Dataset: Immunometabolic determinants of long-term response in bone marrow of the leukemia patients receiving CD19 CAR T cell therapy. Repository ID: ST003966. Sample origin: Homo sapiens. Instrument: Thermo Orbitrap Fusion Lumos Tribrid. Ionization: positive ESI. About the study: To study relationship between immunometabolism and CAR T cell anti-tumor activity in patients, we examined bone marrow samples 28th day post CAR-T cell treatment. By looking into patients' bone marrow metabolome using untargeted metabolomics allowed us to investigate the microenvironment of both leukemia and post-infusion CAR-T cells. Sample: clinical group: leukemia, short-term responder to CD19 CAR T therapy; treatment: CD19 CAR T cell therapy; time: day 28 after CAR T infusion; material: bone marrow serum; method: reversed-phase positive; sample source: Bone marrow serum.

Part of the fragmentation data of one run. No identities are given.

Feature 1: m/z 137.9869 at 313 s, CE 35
137.9864	13
114.9705	67
96.9600	25
81.0696	5
78.9494	100
55.9342	7

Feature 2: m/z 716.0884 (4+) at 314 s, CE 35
911.1010	7
887.4213	12
887.0853	7
874.4673	5
809.9470	5
806.4014	7
806.0664	6
805.7330	7
782.7233	7
782.3884	16
782.0538	8
763.0463	5
716.0878	100
318.1106	5
245.0764	5
175.0894	8
149.6269	7
149.6169	12
149.6067	11
149.5970	5
130.0680	5
110.0707	7

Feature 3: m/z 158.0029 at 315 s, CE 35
125.0021	28
116.9658	5
106.9916	24
97.0073	100
80.9448	4
78.9967	47
75.9351	2
60.9862	10

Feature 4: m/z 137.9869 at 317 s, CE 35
137.9865	15
114.9705	100
96.9599	14
95.0852	3
81.0696	4
78.9494	86
67.0540	2
65.0384	2
61.9468	2
55.9342	8

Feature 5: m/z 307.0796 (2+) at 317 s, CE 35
348.0704	4
153.0600	4
153.0405	6
152.0565	100
137.0649	3
136.0616	79
135.0300	6
97.0282	17

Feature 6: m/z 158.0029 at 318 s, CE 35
125.0021	19
116.9658	5
106.9916	47
98.9552	3
97.0072	87
95.0852	3
80.9448	8
78.9967	100
75.9351	4
70.0649	2
63.0019	5
60.9862	20
57.0697	2
56.9646	2
55.9342	4

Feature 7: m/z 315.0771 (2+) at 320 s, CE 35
250.8997	2
178.2881	2
153.0599	4
153.0406	5
152.0566	100
135.0300	5
117.0698	3
97.0282	26

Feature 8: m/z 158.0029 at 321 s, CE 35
125.0021	22
116.9659	5
106.9916	59
98.9554	2
97.0073	89
95.0852	3
80.9447	5
78.9967	100
75.9351	4
70.0649	2
63.0019	4
60.9862	22
57.0697	2
56.9647	2
55.9342	3
55.0541	2

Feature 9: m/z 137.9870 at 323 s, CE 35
137.9865	11
114.9705	55
96.9600	22
81.0696	5
78.9494	100
55.9342	10

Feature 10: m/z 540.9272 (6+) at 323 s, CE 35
825.3428	12
691.3550	16
662.3829	11
605.0528	26
604.8015	30
604.5506	24
599.0921	19
598.8912	19
598.6899	14
587.5438	19
587.2931	49
587.0421	70
586.7917	63
572.5365	14
540.9261	100
538.0910	21
537.9250	20
537.7576	19
223.1073	31
149.6144	12
129.1017	18
110.0708	19

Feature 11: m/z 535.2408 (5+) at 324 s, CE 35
825.3436	18
756.4105	15
696.3013	18
659.3228	14
617.2852	21
616.9509	45
616.6165	39
606.7763	22
606.5253	24
606.2747	23
593.6063	49
593.2720	100
592.9378	93
574.2651	15
573.9303	15
535.2401	45
532.0394	23
531.8391	36
531.6382	19
223.1071	43
129.1016	25
110.0707	30

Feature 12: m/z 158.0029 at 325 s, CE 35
125.0021	30
116.9658	5
106.9916	29
97.0072	100
80.9447	4
78.9967	46
75.9350	2
60.9862	10

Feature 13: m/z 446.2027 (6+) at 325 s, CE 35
756.4078	24
593.6064	31
593.2711	60
592.9377	71
573.9318	26
544.9194	59
538.9146	33
502.2380	33
501.9037	30
462.7144	38
446.2019	87
443.7004	42
443.1996	61
440.7011	34
440.3633	24
430.9498	33
430.6991	25
223.1075	100
178.2847	43
136.0752	36
129.1017	44
110.0708	91

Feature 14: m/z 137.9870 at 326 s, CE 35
137.9864	17
132.9805	2
114.9705	100
96.9599	18
95.0851	4
81.0696	4
79.0542	2
78.9494	93
65.0383	2
61.9468	3
55.9341	11

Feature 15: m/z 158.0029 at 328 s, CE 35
125.0021	21
116.9658	5
106.9916	48
98.9552	3
97.0072	92
93.9458	2
80.9447	8
78.9967	100
75.9350	4
72.9369	2
70.0648	9
63.0019	3
60.9862	24
56.9645	3
55.9343	2
43.0177	2

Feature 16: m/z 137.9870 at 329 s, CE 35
137.9863	18
132.9809	2
114.9704	100
96.9599	16
95.0854	2
81.0695	6
78.9494	86
55.9342	11

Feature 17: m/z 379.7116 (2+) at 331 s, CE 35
645.3298	7
575.2968	6
574.2932	21
446.2545	4
445.2513	21
388.2297	5
379.7110	11
243.1451	3
201.0869	3
185.1284	31
175.1189	11
173.0920	3
169.0607	4
158.0923	6
157.1334	38
129.1021	5
102.0548	6
87.0997	4
86.0963	100
84.0443	4
72.0807	14
70.0651	5

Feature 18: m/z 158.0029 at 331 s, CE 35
125.0020	22
116.9658	5
116.9615	2
112.0752	4
106.9915	53
97.0072	88
95.0850	2
93.9456	2
80.9446	6
78.9967	100
75.9350	5
70.0648	42
63.0018	4
60.9862	19
57.0697	2
56.9645	3
43.0177	4

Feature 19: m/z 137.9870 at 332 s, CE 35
137.9864	12
114.9705	57
96.9600	20
95.0850	2
81.0697	3
78.9494	100
65.0383	2
55.9342	13

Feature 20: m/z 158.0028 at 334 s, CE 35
125.0021	25
116.9658	4
112.0752	3
106.9916	23
97.0073	100
80.9448	3
78.9967	43
75.9351	4
70.0648	26
60.9862	9
43.0177	3

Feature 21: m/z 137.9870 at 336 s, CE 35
137.9864	14
124.9663	2
114.9705	68
96.9600	24
95.0851	4
81.0696	4
78.9494	100
55.9342	18

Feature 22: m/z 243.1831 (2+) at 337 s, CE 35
345.2377	11
243.1825	69
224.8987	14
219.9476	10
202.1069	38
193.6400	14
193.1381	80
178.2861	9
149.6325	16
149.6230	23
149.6129	34
149.6028	22
149.5935	11
145.0491	17
126.0117	18
123.1165	39
102.0910	100
95.0853	10
85.0646	18
84.0806	14
81.0696	29
67.0540	9

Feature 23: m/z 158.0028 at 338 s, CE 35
125.0022	19
116.9660	4
106.9916	43
97.0073	80
80.9448	6
78.9967	100
75.9351	5
70.0650	3
63.0019	3
60.9862	23
56.9646	3
55.9343	2

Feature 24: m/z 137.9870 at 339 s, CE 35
137.9864	11
114.9705	54
96.9600	22
95.0853	3
82.0732	2
81.0695	5
78.9494	100
55.9342	20

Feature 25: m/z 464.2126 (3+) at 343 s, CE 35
778.3462	14
760.3497	17
631.2776	57
613.2765	39
603.2855	17
595.2674	20
530.2299	14
452.2042	26
443.1971	16
397.2061	15
380.6756	17
216.1338	16
178.2874	22
149.6479	15
149.6386	16
149.6299	35
149.6202	57
149.6099	62
149.5999	45
149.5912	18
129.1017	60
120.0803	100

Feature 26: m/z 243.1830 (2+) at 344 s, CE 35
303.1992	2
302.1958	18
243.1826	53
128.1067	5
123.1166	28
103.0945	4
102.0911	100
95.0853	3
84.0806	6
81.0697	15
67.0540	2
62.0599	10

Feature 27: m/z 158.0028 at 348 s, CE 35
130.0647	10
125.0021	23
116.9659	3
116.9615	3
106.9916	37
98.9552	2
97.0073	100
80.9447	7
78.9967	96
75.9351	8
70.0649	2
63.0019	2
60.9862	28
56.9646	3
55.9341	3
42.0337	2

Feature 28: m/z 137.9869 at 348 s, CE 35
137.9865	14
114.9705	78
110.0599	3
96.9600	25
95.0853	4
81.0695	6
78.9495	100
55.9342	27

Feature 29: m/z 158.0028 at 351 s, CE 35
125.0021	20
116.9659	3
116.9616	2
106.9916	50
97.0073	89
95.0852	4
93.9458	3
80.9447	7
78.9967	100
75.9351	7
70.0648	2
69.0696	2
63.0019	4
60.9862	20
57.0697	2
56.9646	3
41.0385	2

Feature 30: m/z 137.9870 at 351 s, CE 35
137.9864	10
132.8902	2
114.9705	60
110.0596	3
96.9600	23
95.0853	5
81.0697	7
78.9495	100
65.0384	4
56.0209	2
55.9342	25

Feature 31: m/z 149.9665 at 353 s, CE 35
133.0807	31
132.0805	32
132.0033	44
122.0190	80
108.0802	51
104.0082	40
99.0029	100
97.0074	63
91.0538	39
80.9924	34
78.9968	74
72.9369	31
71.9294	27
69.0670	25
66.0418	36
65.0384	29
60.9862	36
45.9450	26
45.0333	43
42.0337	73

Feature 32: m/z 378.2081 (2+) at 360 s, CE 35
560.2899	8
559.2864	19
378.2076	13
355.1953	5
333.1918	16
329.1749	24
328.6734	49
316.1650	4
288.1708	6
227.1024	16
199.1072	9
197.1280	15
170.0595	4
169.1331	22
159.0912	16
147.1125	7
130.0859	6
129.1017	7
98.0597	9
84.0804	9
72.0805	41
70.0648	100

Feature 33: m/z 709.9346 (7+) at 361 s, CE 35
831.4044	8
830.9037	7
811.0828	6
810.9153	9
810.7482	10
810.5817	12
810.4147	6
709.9356	100
707.7927	4
707.6489	7
707.5061	7
707.3633	7
707.2204	4
661.7469	6
661.5468	6
661.3459	6
656.1474	5
655.9473	6
655.7466	7
226.1188	4
129.1021	19
106.0498	8

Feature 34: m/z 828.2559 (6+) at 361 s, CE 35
993.5047	2
936.4756	2
935.9727	2
831.4040	3
830.9028	3
828.2552	100
826.6832	1
826.4334	2
825.5872	1
825.4223	2
825.2535	2
825.0880	1
819.4321	1
774.3982	1
774.1476	2
773.8964	2
773.6460	1
244.1293	2
240.1346	3
226.1190	4
213.0871	2
129.1023	15

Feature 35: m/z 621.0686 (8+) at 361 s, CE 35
695.5004	20
695.3570	48
695.2140	78
695.0706	71
694.9275	100
694.7844	46
694.6409	19
690.9282	10
661.5455	12
661.3449	13
656.1468	14
655.9465	15
655.7459	20
621.0663	10
619.4424	24
619.3169	40
619.1920	36
619.0669	51
618.9408	22
178.2867	14
129.1018	30
106.0495	28

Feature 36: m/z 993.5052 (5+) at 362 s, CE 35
1148.8383	2
1148.5894	2
1148.3340	2
1101.9027	2
993.5036	100
990.5078	2
990.2955	2
989.8990	3
989.6987	2
972.8958	2
972.4952	2
544.2057	2
344.1270	2
244.1284	3
240.1337	3
226.1183	5
213.0862	3
129.1017	18
110.4327	2
110.4105	2
110.3882	2
110.3659	2

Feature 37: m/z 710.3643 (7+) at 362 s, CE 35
831.4043	11
830.9035	15
826.4273	7
811.0835	7
810.9159	11
810.7477	17
810.5822	25
774.3966	8
773.8946	8
710.3629	100
707.9313	7
707.5045	12
707.3621	12
707.2165	10
661.5455	9
661.3468	7
656.1468	11
655.9464	13
655.7463	14
226.1184	8
129.1017	33
106.0494	14

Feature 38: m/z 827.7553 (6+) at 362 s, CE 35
993.5110	4
950.4824	5
936.4764	6
935.9711	7
830.9042	13
827.7546	100
826.1782	6
825.0876	4
824.9202	6
820.9160	4
820.4199	5
810.5828	4
774.1498	3
773.8969	4
773.6453	4
769.3917	6
244.1301	3
240.1347	4
226.1184	6
213.0862	6
178.2901	4
129.1017	29

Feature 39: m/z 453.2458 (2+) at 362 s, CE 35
646.3337	13
645.3312	38
575.2967	3
574.2943	13
453.2458	15
446.2548	4
445.2519	22
332.1970	5
262.1631	4
261.1598	27
243.1453	4
234.1683	8
233.1650	59
201.0869	3
175.1190	10
173.0921	4
158.0924	6
129.1022	4
121.0840	7
120.0807	100
102.0549	3
86.0964	32

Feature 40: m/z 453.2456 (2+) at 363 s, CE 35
647.3352	4
646.3329	19
645.3300	45
575.2957	5
574.2931	14
453.2452	14
446.2538	6
445.2512	21
332.1967	5
262.1628	6
261.1595	29
243.1450	4
234.1680	11
233.1648	59
201.0868	4
175.1189	10
173.0919	4
158.0922	5
129.1021	5
121.0839	10
120.0806	100
86.0963	33

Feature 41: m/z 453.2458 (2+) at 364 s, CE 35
759.4164	4
647.3360	14
646.3340	47
645.3308	23
575.2964	12
574.2941	8
447.2572	3
446.2549	11
445.2517	12
332.1967	3
262.1628	11
261.1596	21
243.1455	3
234.1683	23
233.1649	45
175.1189	10
158.0923	5
129.1022	4
121.0840	24
120.0806	100
87.0996	5
86.0963	34

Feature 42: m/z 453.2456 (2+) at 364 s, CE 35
668.4693	12
647.5706	13
647.3356	26
646.3350	27
523.3456	12
446.2556	17
372.9953	13
360.3526	14
280.7300	13
262.1628	14
261.1601	28
234.1683	35
233.1648	50
205.1488	13
201.2583	13
197.4516	15
178.2856	22
121.0838	33
120.0804	100
102.1109	13
87.0997	18
86.0960	46

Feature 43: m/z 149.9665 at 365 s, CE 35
133.9672	25
132.0805	46
132.0035	46
122.0189	52
108.0805	49
107.0727	32
99.0029	100
97.0075	43
93.0471	28
79.0541	34
78.9969	59
66.0417	37
65.0384	37
60.9863	47
45.0334	60
43.0176	32
42.0337	87

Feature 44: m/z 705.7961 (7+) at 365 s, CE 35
888.9653	9
888.4643	14
887.9631	13
887.3626	8
886.3602	15
788.8262	14
788.6288	9
788.4230	16
788.2230	17
788.0234	6
785.0229	6
774.2177	13
774.0168	9
773.8181	5
757.3170	6
705.7961	100
699.9381	5
699.5089	5
569.2563	8
226.1180	8
178.2900	21
129.1018	26

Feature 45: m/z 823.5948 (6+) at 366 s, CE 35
985.2792	3
985.0291	2
984.7795	2
967.7681	2
967.5204	2
967.2698	4
917.2828	2
916.8795	1
916.4765	2
888.9644	2
888.4637	5
887.9616	5
886.3608	3
823.5957	100
820.9241	2
592.3103	2
473.1627	2
244.1290	2
230.0769	2
226.1185	3
178.2893	1
129.1018	10

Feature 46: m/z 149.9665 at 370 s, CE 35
132.0806	32
123.9757	30
122.0188	96
108.0806	77
107.0726	70
106.0364	30
105.0695	35
99.9924	48
99.0029	100
95.0487	32
94.0648	33
91.0539	54
90.9030	51
88.0390	31
82.8725	34
79.0539	34
78.9969	60
67.9346	44
66.0417	59
45.0333	54
42.0336	80

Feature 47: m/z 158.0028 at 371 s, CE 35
125.0021	21
116.9658	3
116.9615	2
106.9916	50
97.0073	81
95.0852	6
80.9448	6
78.9967	100
75.9351	8
74.9374	2
70.0649	2
63.0019	4
60.9862	23
56.9646	3
55.0541	2
46.0286	2
43.0177	2

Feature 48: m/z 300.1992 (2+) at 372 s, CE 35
345.2377	5
324.2161	7
302.1958	14
300.1985	83
283.1745	5
216.1225	33
206.1457	5
202.1069	40
193.6396	14
193.1380	98
159.0647	15
149.6158	7
149.6056	5
145.0491	15
123.1164	53
115.0386	8
102.0910	100
99.0437	10
95.0852	5
89.0594	4
84.0804	12
81.0696	23

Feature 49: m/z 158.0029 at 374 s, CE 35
125.0021	25
120.0232	6
106.9916	24
102.0126	2
97.0073	100
95.0853	2
93.9455	3
80.9447	3
78.9967	47
75.9351	6
60.9862	9
56.9646	2

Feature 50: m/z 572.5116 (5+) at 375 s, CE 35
911.4940	14
813.4322	21
812.9306	19
764.3987	49
763.8979	94
763.3970	100
715.3716	14
714.8699	20
627.3389	15
627.0051	21
626.6707	19
608.3321	24
607.9984	34
607.6640	35
509.9349	14
509.6013	26
509.2672	26
456.2522	17
228.1344	14
201.1232	22
173.1283	36
169.1333	22

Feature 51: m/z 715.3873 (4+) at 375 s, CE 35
940.5046	29
940.0041	51
939.5029	51
911.9934	43
911.4938	82
910.9918	72
887.1426	31
813.4324	23
812.9317	28
811.7679	24
811.4342	34
811.0999	22
764.3993	42
763.8985	85
763.3974	100
715.3840	35
608.3325	29
607.9985	35
607.6643	36
201.1233	37
173.1284	47
169.1334	24

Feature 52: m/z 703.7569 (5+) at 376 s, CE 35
1217.1453	21
1216.6455	26
1216.1440	21
954.5151	48
954.1815	55
953.8476	67
953.5130	41
940.0034	30
939.5020	29
911.9933	25
911.4932	43
910.9913	35
764.3983	21
763.8981	45
763.3969	53
292.1028	33
274.0919	100
204.0864	49
201.1231	24
186.0760	31
173.1283	28
126.0547	27

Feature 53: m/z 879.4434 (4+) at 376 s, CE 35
1430.7661	29
1217.1455	25
1216.6451	37
1216.1425	32
1075.8907	48
1075.5596	34
1075.2219	28
1022.2076	50
1021.8738	100
1021.5392	78
1021.2051	75
954.5132	32
954.1806	54
953.8463	57
953.5120	41
910.9901	23
292.1025	31
274.0917	96
204.0863	31
201.1230	27
186.0759	24
173.1282	28

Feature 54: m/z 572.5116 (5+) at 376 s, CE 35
940.0015	14
813.9336	14
813.4321	26
764.8985	30
764.3979	56
763.8973	100
763.3962	67
717.3811	15
715.3708	15
627.3376	14
627.0047	18
608.3315	21
607.9978	37
607.6635	18
509.9348	18
509.6006	27
456.2514	14
228.1336	16
201.1227	23
197.1279	15
173.1279	38
169.1329	22

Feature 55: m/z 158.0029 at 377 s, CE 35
125.0021	21
116.9660	3
116.9617	3
106.9915	43
97.0072	91
95.0851	6
80.9448	3
78.9967	100
75.9351	7
70.0649	3
67.0540	3
63.0019	4
60.9862	18
56.9646	3
55.9343	2
43.0177	3

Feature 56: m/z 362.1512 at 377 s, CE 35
326.9608	86
320.1655	100
70.0651	69
69.0441	68
53.0780	72

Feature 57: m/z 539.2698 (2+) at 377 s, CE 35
758.4135	10
646.3330	14
645.3301	58
633.2868	5
575.2957	6
574.2933	30
539.2687	9
504.2445	8
453.2450	8
446.2538	5
445.2512	30
433.2074	9
405.2128	5
388.2299	4
320.1238	24
233.1647	6
175.1188	10
158.0921	4
127.0499	5
121.0838	5
120.0805	100
86.0962	11

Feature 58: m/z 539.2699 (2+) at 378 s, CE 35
758.4136	9
646.3331	21
645.3301	52
575.2960	10
574.2933	29
539.2689	5
504.2444	7
453.7463	4
453.2450	5
446.2536	7
445.2512	26
433.2074	7
405.2128	4
388.2298	4
320.1238	24
233.1647	7
175.1187	10
158.0921	4
127.0499	4
121.0838	8
120.0805	100
86.0962	11

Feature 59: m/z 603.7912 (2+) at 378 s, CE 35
759.4156	10
758.4133	30
646.3328	24
645.3297	100
615.2764	9
603.7901	65
575.2955	8
574.2929	43
562.2494	11
544.2388	14
446.2533	7
445.2509	45
431.1554	17
421.1713	9
403.1607	17
302.0980	15
284.0873	22
235.1075	8
175.1188	16
169.0604	11
120.0805	65
88.0391	7

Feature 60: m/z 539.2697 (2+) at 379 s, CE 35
759.4149	11
647.3349	13
646.3331	42
645.3297	29
576.2974	5
575.2958	21
574.2928	19
453.7455	6
446.2539	16
445.2505	21
434.2089	6
433.2074	8
321.1264	11
320.1235	17
233.1641	5
178.2854	5
175.1184	12
158.0919	5
127.0497	5
121.0837	21
120.0803	100
86.0961	12

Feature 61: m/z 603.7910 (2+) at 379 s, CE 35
759.4167	36
758.4139	21
647.3358	25
646.3334	98
645.3306	90
605.2950	17
575.2964	36
574.2935	42
545.2427	13
544.2395	14
446.2542	30
445.2516	50
432.1589	11
431.1559	17
403.1611	18
302.0984	20
284.0876	29
175.1189	25
169.0606	17
121.0840	20
120.0806	100
88.0392	13

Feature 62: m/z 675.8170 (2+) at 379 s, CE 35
1077.5283	7
906.4836	6
905.4805	15
759.4161	8
758.4135	27
706.3027	6
675.8165	100
667.3129	5
666.8115	7
646.3331	10
645.3300	45
574.2933	18
446.1510	8
445.2511	23
428.1404	6
274.1028	7
187.0711	9
175.1188	10
145.0605	9
120.0805	16
117.0656	5
102.0547	10

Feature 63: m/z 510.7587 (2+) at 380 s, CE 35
759.4169	5
758.4141	17
646.3334	14
645.3306	54
575.2963	9
574.2936	37
510.7588	6
447.2234	8
446.2544	6
445.2515	35
388.2300	5
379.7112	11
376.1864	21
263.1025	51
236.1110	9
235.1076	100
175.1189	13
175.0865	9
158.0923	6
157.1334	6
120.0806	22
86.0963	35
